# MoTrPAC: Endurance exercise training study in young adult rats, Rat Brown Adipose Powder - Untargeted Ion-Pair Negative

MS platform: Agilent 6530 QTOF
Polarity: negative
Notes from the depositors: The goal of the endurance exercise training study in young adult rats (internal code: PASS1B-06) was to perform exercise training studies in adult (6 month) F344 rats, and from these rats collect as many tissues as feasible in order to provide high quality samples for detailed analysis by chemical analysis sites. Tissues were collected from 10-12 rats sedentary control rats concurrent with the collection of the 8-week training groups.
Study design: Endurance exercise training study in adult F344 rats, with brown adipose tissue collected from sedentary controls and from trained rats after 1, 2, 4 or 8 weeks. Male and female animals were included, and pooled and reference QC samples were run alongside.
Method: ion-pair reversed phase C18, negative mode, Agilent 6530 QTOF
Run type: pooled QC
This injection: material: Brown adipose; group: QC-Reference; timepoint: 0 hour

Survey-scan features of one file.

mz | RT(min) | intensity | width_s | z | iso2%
59.015 | 6.78 | 1.1e4 | 24 | - | -
395.006 | 6.80 | 9.8e3 | 8 | - | -
379.040 | 6.80 | 9.0e3 | 6 | - | -
103.041 | 6.82 | 3.7e4 | 4 | - | -
297.036 | 6.82 | 3.7e4 | 5 | 1 | -
387.059 | 6.82 | 2.2e4 | 4 | - | -
423.065 | 6.82 | 1.9e4 | 4 | - | -
261.029 | 6.82 | 1.9e4 | 5 | - | -
185.043 | 6.82 | 1.8e4 | 4 | - | -
417.049 | 6.82 | 1.6e4 | 4 | - | -
543.080 | 6.82 | 1.1e4 | 4 | - | -
218.981 | 6.82 | 1.1e4 | 5 | - | -
445.047 | 6.82 | 9.3e3 | 3 | - | -
469.058 | 6.82 | 9.0e3 | 4 | - | -
439.029 | 6.82 | 8.6e3 | 4 | - | -
565.059 | 6.82 | 8.1e3 | 4 | - | -
229.070 | 6.83 | 5.6e4 | 4 | - | -
349.081 | 6.83 | 2.9e4 | 3 | - | -
305.055 | 6.83 | 2.6e4 | 4 | - | -
475.111 | 6.83 | 2.5e4 | 3 | - | -
431.085 | 6.83 | 2.4e4 | 4 | - | -
389.037 | 6.83 | 1.7e4 | 4 | - | -
263.007 | 6.83 | 1.5e4 | 4 | - | -
367.054 | 6.83 | 1.4e4 | 3 | - | -
311.073 | 6.83 | 1.0e4 | 4 | - | -
437.102 | 6.83 | 9.9e3 | 4 | - | -
513.088 | 6.83 | 9.0e3 | 4 | - | -
345.011 | 6.83 | 9.0e3 | 5 | - | -
478.014 | 6.88 | 1.8e4 | 6 | - | -
306.029 | 6.90 | 7.0e5 | 5 | - | -
635.042 | 6.90 | 1.8e5 | 5 | - | -
651.004 | 6.90 | 3.0e4 | 6 | - | -
485.971 | 6.90 | 1.5e4 | 4 | - | -
329.009 | 6.90 | 1.5e4 | 4 | - | -
965.058 | 6.90 | 1.1e4 | 4 | - | -
615.062 | 6.90 | 1.0e4 | 3 | - | -
980.017 | 6.98 | 5.3e5 | 4 | 1 | 5
982.991 | 6.98 | 2.5e5 | 4 | 1 | 4
1051.946 | 6.98 | 6.0e4 | 4 | 1 | 10
955.971 | 6.98 | 5.7e4 | 4 | 1 | 35
1037.931 | 6.98 | 5.1e4 | 4 | 1 | 9
1062.019 | 6.98 | 9.7e3 | 4 | - | -
965.999 | 6.98 | 8.0e3 | 4 | - | -
236.972 | 7.07 | 8.1e3 | 52 | - | -
217.004 | 7.10 | 3.9e4 | 53 | 1 | 3
234.976 | 7.10 | 1.7e4 | 52 | - | -
340.995 | 7.10 | 1.3e4 | 34 | 1 | -
540.054 | 7.20 | 2.6e5 | 6 | 1 | 5
993.657 | 7.20 | 3.2e4 | 5 | 2 | -
760.075 | 7.20 | 2.6e4 | 6 | 1 | -
562.036 | 7.20 | 1.9e4 | 6 | 1 | -
662.603 | 7.20 | 1.8e4 | 7 | - | -
644.039 | 7.20 | 1.7e4 | 7 | 1 | -
720.056 | 7.20 | 1.6e4 | 7 | 1 | 31
1004.648 | 7.20 | 1.6e4 | 5 | 2 | -
747.080 | 7.20 | 1.5e4 | 8 | 1 | -
762.028 | 7.20 | 1.5e4 | 6 | 1 | -
612.070 | 7.20 | 9.7e3 | 6 | 2 | -
1015.639 | 7.20 | 9.2e3 | 6 | 2 | -
662.103 | 7.22 | 4.1e5 | 6 | 1 | 6
744.105 | 7.22 | 3.9e4 | 7 | 1 | 8
684.084 | 7.22 | 3.5e4 | 7 | 1 | 7
725.098 | 7.22 | 1.9e4 | 6 | 1 | 9
219.978 | 7.36 | 1.1e4 | 15 | - | -
498.984 | 7.43 | 8.5e3 | 34 | - | -
116.929 | 7.45 | 1.9e4 | 28 | - | -
350.110 | 7.55 | 2.1e4 | 6 | 1 | -
214.182 | 7.65 | 1.7e4 | 22 | - | -
505.001 | 7.65 | 1.4e4 | 14 | - | -
463.013 | 7.65 | 1.1e4 | 37 | 1 | -
398.982 | 7.65 | 1.1e4 | 53 | - | -
305.024 | 7.65 | 1.0e4 | 16 | - | -
141.018 | 7.66 | 2.3e4 | 51 | - | -
130.945 | 7.66 | 2.3e4 | 27 | - | -
422.998 | 7.66 | 2.0e4 | 15 | - | -
387.027 | 7.66 | 1.2e4 | 18 | - | -
381.010 | 7.70 | 2.0e4 | 52 | 1 | -
480.985 | 7.70 | 8.9e3 | 49 | - | -
299.007 | 7.71 | 2.3e4 | 53 | 1 | -
132.924 | 7.71 | 8.5e3 | 53 | - | -
59.015 | 7.75 | 1.2e4 | 53 | - | -
146.966 | 7.76 | 3.2e4 | 61 | - | -
219.978 | 7.76 | 8.4e3 | 27 | - | -
143.992 | 7.78 | 9.6e3 | 19 | - | -
323.028 | 7.90 | 8.3e4 | 7 | 1 | 3
408.006 | 7.90 | 2.1e4 | 7 | 1 | 5
647.064 | 7.90 | 2.0e4 | 5 | 1 | 10
345.010 | 7.90 | 1.1e4 | 7 | 1 | -
347.040 | 8.03 | 3.1e4 | 7 | 1 | 3
362.051 | 8.05 | 2.1e4 | 7 | 1 | 5
516.012 | 8.53 | 1.2e4 | 9 | 1 | 5
346.056 | 8.55 | 4.6e5 | 7 | 1 | 3
693.120 | 8.55 | 2.5e5 | 6 | 1 | 6
1040.183 | 8.55 | 5.7e4 | 6 | 1 | 13
431.034 | 8.55 | 5.0e4 | 8 | 1 | 4
715.101 | 8.55 | 4.5e4 | 7 | 1 | 8
445.982 | 8.55 | 3.6e4 | 7 | 1 | 8
1062.163 | 8.55 | 3.1e4 | 6 | 1 | 12
428.059 | 8.55 | 3.0e4 | 7 | 1 | 3
409.052 | 8.55 | 2.1e4 | 7 | 1 | 4
361.075 | 8.55 | 1.5e4 | 7 | - | -
708.138 | 8.55 | 1.5e4 | 6 | 1 | -
1084.146 | 8.55 | 1.3e4 | 6 | 1 | 11
800.078 | 8.55 | 1.2e4 | 7 | 1 | 8
218.104 | 8.55 | 9.4e3 | 5 | - | -
281.099 | 8.55 | 8.0e3 | 5 | 1 | -
318.029 | 8.56 | 8.8e3 | 6 | 1 | -
161.914 | 8.61 | 8.8e3 | 11 | - | -
982.992 | 8.66 | 7.0e5 | 4 | 1 | 4
980.016 | 8.66 | 3.6e5 | 4 | 1 | 5
1051.946 | 8.66 | 3.1e4 | 4 | 1 | 7
611.146 | 9.06 | 9.5e5 | 6 | 1 | 14
633.127 | 9.06 | 1.3e5 | 8 | 1 | 14
655.109 | 9.06 | 2.2e4 | 9 | 1 | 14
649.092 | 9.08 | 1.3e4 | 8 | 1 | 22
554.123 | 9.13 | 2.2e4 | 6 | 1 | 14
629.135 | 9.24 | 8.4e4 | 6 | 1 | 7
714.112 | 9.24 | 1.6e4 | 7 | 1 | 7
613.141 | 9.33 | 1.3e4 | 6 | 1 | 8
587.030 | 9.38 | 3.9e4 | 6 | 1 | 5
672.007 | 9.38 | 1.1e4 | 7 | 1 | -
1153.083 | 9.38 | 9.9e3 | 5 | 1 | 17
565.048 | 9.39 | 2.5e5 | 6 | 1 | 5
1131.103 | 9.39 | 1.2e4 | 5 | 1 | 16
606.075 | 9.41 | 6.6e5 | 5 | 1 | 5
1172.128 | 9.41 | 3.2e4 | 5 | 1 | 16
1194.110 | 9.41 | 2.7e4 | 5 | 1 | 15
798.012 | 9.41 | 8.5e3 | 8 | 1 | 9
628.056 | 9.43 | 8.0e4 | 7 | 1 | 6
713.034 | 9.43 | 2.2e4 | 7 | 1 | 7
691.052 | 9.43 | 1.1e4 | 6 | 1 | 7
558.065 | 9.68 | 3.7e4 | 6 | 1 | 6
742.069 | 9.79 | 2.7e4 | 6 | 1 | 7
664.118 | 9.88 | 2.4e4 | 5 | 1 | 6
426.022 | 9.94 | 6.3e4 | 6 | 1 | 3
511.000 | 9.94 | 1.9e4 | 6 | 1 | -
572.081 | 9.94 | 8.2e3 | 6 | 1 | -
345.135 | 10.39 | 8.6e3 | 5 | 1 | -
982.992 | 10.41 | 3.1e5 | 4 | 1 | 4
980.017 | 10.41 | 1.4e5 | 4 | 1 | 5
408.130 | 10.56 | 2.5e5 | 6 | 1 | -
345.134 | 10.56 | 1.1e5 | 5 | 1 | 4
691.275 | 10.56 | 6.8e4 | 4 | 1 | 13
61.989 | 10.56 | 4.1e4 | 7 | - | -
445.059 | 10.56 | 3.9e4 | 6 | 1 | -
430.111 | 10.56 | 3.7e4 | 5 | 1 | -
515.089 | 10.56 | 1.5e4 | 6 | 1 | -
427.137 | 10.56 | 1.4e4 | 7 | 1 | -
713.257 | 10.56 | 1.2e4 | 5 | 1 | 11
600.067 | 10.56 | 1.2e4 | 5 | 1 | -
798.235 | 10.56 | 8.7e3 | 4 | 1 | 16
146.966 | 10.57 | 2.5e4 | 31 | - | -
656.832 | 10.61 | 1.0e4 | 17 | - | -
316.921 | 10.61 | 8.7e3 | 16 | - | -
410.145 | 10.62 | 1.5e4 | 5 | 1 | -
571.854 | 10.62 | 1.2e4 | 17 | - | -
486.876 | 10.64 | 1.2e4 | 16 | - | -
225.927 | 10.64 | 8.3e3 | 21 | - | -
579.027 | 10.66 | 1.2e4 | 6 | 1 | -
784.149 | 10.74 | 1.6e4 | 6 | 1 | 10
100.934 | 11.21 | 8.1e3 | 25 | - | -
327.197 | 11.22 | 5.2e4 | 12 | - | -
115.921 | 11.22 | 9.3e3 | 13 | - | -
61.989 | 11.27 | 7.8e5 | 11 | - | -
326.194 | 11.27 | 3.5e5 | 12 | - | -
124.984 | 11.27 | 2.3e5 | 12 | - | -
130.944 | 11.27 | 4.7e4 | 16 | - | -
132.924 | 11.29 | 1.6e4 | 15 | - | -
328.199 | 11.29 | 9.3e3 | 13 | - | -
826.786 | 11.34 | 8.0e3 | 25 | 1 | -
59.014 | 11.36 | 1.2e4 | 10 | - | -
401.899 | 11.36 | 1.1e4 | 54 | - | -
741.809 | 11.36 | 9.6e3 | 18 | - | -
316.921 | 11.37 | 1.7e4 | 8 | - | -
486.876 | 11.37 | 1.5e4 | 10 | - | -
766.107 | 11.39 | 9.5e3 | 6 | 1 | 9
372.215 | 11.54 | 1.3e4 | 7 | 1 | 4
366.266 | 11.54 | 9.9e3 | 6 | 1 | -
212.979 | 11.69 | 1.2e4 | 5 | 1 | -
402.298 | 11.84 | 2.6e4 | 8 | 1 | 4
399.323 | 11.84 | 1.8e4 | 7 | 1 | 6
339.302 | 11.84 | 1.1e4 | 7 | 1 | -
982.993 | 12.12 | 5.9e5 | 3 | 1 | 4
980.017 | 12.12 | 2.7e5 | 3 | 1 | 4
217.003 | 12.14 | 1.8e4 | 8 | 1 | -
219.978 | 12.14 | 1.0e4 | 11 | - | -
299.007 | 12.14 | 8.7e3 | 10 | - | -
225.927 | 12.15 | 2.5e4 | 21 | - | -
414.262 | 12.47 | 1.0e4 | 6 | 1 | -
512.269 | 12.65 | 1.0e4 | 5 | 1 | -
143.108 | 13.10 | 8.8e3 | 5 | - | -
356.171 | 13.17 | 2.5e4 | 5 | 1 | -
293.176 | 13.17 | 2.0e4 | 5 | 1 | -
514.284 | 13.45 | 2.4e4 | 5 | 1 | -
473.218 | 13.47 | 3.3e4 | 5 | 1 | -
558.328 | 13.47 | 1.9e4 | 5 | 1 | -
316.921 | 13.50 | 9.4e3 | 86 | - | -
448.174 | 13.63 | 1.3e4 | 5 | - | -
542.333 | 13.65 | 5.8e4 | 5 | - | -
539.359 | 13.65 | 3.3e4 | 5 | - | -
